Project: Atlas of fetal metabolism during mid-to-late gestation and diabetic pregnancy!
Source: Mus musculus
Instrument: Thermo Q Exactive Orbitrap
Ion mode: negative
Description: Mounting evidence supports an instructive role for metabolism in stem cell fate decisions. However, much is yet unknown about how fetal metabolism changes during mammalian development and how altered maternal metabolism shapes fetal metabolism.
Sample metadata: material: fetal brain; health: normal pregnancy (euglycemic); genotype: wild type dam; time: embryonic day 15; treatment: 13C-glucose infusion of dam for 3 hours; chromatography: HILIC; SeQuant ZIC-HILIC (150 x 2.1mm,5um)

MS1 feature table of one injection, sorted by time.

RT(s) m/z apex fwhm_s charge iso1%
1360 141.029 1.4e4 92 - -
1360 92.024 1.3e4 48 - -
1360 330.008 1.3e4 141 - -
1360 334.041 1.2e4 137 - -
1360 288.885 1.2e4 151 - -
1360 149.045 1.1e4 68 - -
1360 240.021 1.1e4 145 - -
1360 154.060 1.1e4 117 - -
1360 266.037 1.1e4 137 - -
1360 111.055 1.0e4 99 - -
1360 155.044 9.3e3 68 - -
1360 141.065 8.5e3 44 - -
1360 129.065 8.1e3 182 - -
1363 122.966 2.0e5 186 - -
1363 228.931 1.1e5 175 - -
1363 140.976 8.8e4 182 - -
1363 166.956 6.2e4 186 - -
1363 206.948 5.8e4 182 - -
1363 162.959 4.7e4 165 - -
1363 294.902 2.8e4 47 - -
1363 184.951 1.9e4 58 - -
1363 123.945 1.8e4 10 - -
1363 440.005 1.1e4 137 - -
1363 116.938 1.1e4 196 - -
1363 120.995 9.4e3 172 - -
1363 411.956 9.2e3 151 - -
1363 120.055 8.1e3 71 - -
1366 188.938 1.4e5 182 - -
1366 312.010 6.5e4 37 - -
1366 334.894 1.6e4 44 - -
1366 272.921 1.0e4 27 - -
1370 194.904 1.6e5 27 - -
1370 354.877 4.5e4 165 - -
1370 117.927 2.8e4 27 - -
1370 332.895 2.7e4 34 - -
1370 377.981 2.7e4 34 - -
1370 376.859 2.3e4 40 - -
1370 195.904 2.2e4 27 - -
1370 392.861 2.0e4 38 - -
1370 336.866 1.7e4 204 - -
1370 272.882 1.5e4 30 - -
1370 253.143 1.4e4 20 - -
1370 166.045 1.3e4 172 - -
1370 234.149 1.1e4 23 - -
1370 94.968 1.0e4 34 - -
1370 251.039 9.6e3 140 - -
1370 207.049 8.9e3 51 - -
1370 112.002 8.9e3 220 - -
1373 328.923 1.4e5 37 1 13
1373 297.151 8.9e4 23 1 17
1373 406.900 7.4e4 30 1 25
1373 235.120 6.8e4 20 1 16
1373 339.198 6.8e4 20 1 22
1373 314.884 5.9e4 147 - -
1373 154.945 4.8e4 34 - -
1373 292.191 3.9e4 23 - -
1373 221.153 2.5e4 23 - -
1373 316.906 2.3e4 17 - -
1373 414.843 2.2e4 30 - -
1373 207.010 1.9e4 23 - -
1373 428.871 1.8e4 17 - -
1373 148.951 1.6e4 17 - -
1373 525.971 1.4e4 30 - -
1373 447.994 1.3e4 193 - -
1373 235.132 1.2e4 20 - -
1373 110.998 1.2e4 13 - -
1373 547.953 1.2e4 30 - -
1373 207.138 1.2e4 17 - -
1373 496.862 1.0e4 13 - -
1373 136.039 1.0e4 161 - -
1373 171.999 9.6e3 52 - -
1373 133.085 8.6e3 249 - -
1377 490.871 1.2e5 20 1 9
1377 189.130 7.6e4 23 - -
1377 488.875 6.2e4 20 - -
1377 494.865 4.1e4 20 - -
1377 226.180 3.8e4 56 - -
1377 173.956 3.5e4 30 - -
1377 232.923 3.1e4 41 - -
1377 318.903 3.1e4 17 - -
1377 134.971 2.3e4 83 - -
1377 194.939 1.7e4 41 - -
1377 166.060 1.7e4 34 - -
1377 236.164 1.6e4 24 - -
1377 182.976 1.6e4 86 - -
1377 276.195 1.4e4 17 - -
1377 96.983 1.4e4 191 - -
1377 355.999 1.4e4 34 - -
1377 315.884 1.1e4 24 - -
1377 286.012 1.1e4 172 - -
1377 94.982 1.0e4 20 - -
1377 281.159 8.8e3 206 - -
1380 235.180 1.0e5 24 1 13
1380 143.914 3.5e4 27 - -
1380 247.180 2.9e4 24 - -
1380 174.953 2.6e4 34 - -
1380 105.934 2.5e4 44 - -
1380 160.075 2.4e4 17 - -
1380 133.064 2.3e4 20 - -
1380 278.186 2.1e4 14 - -
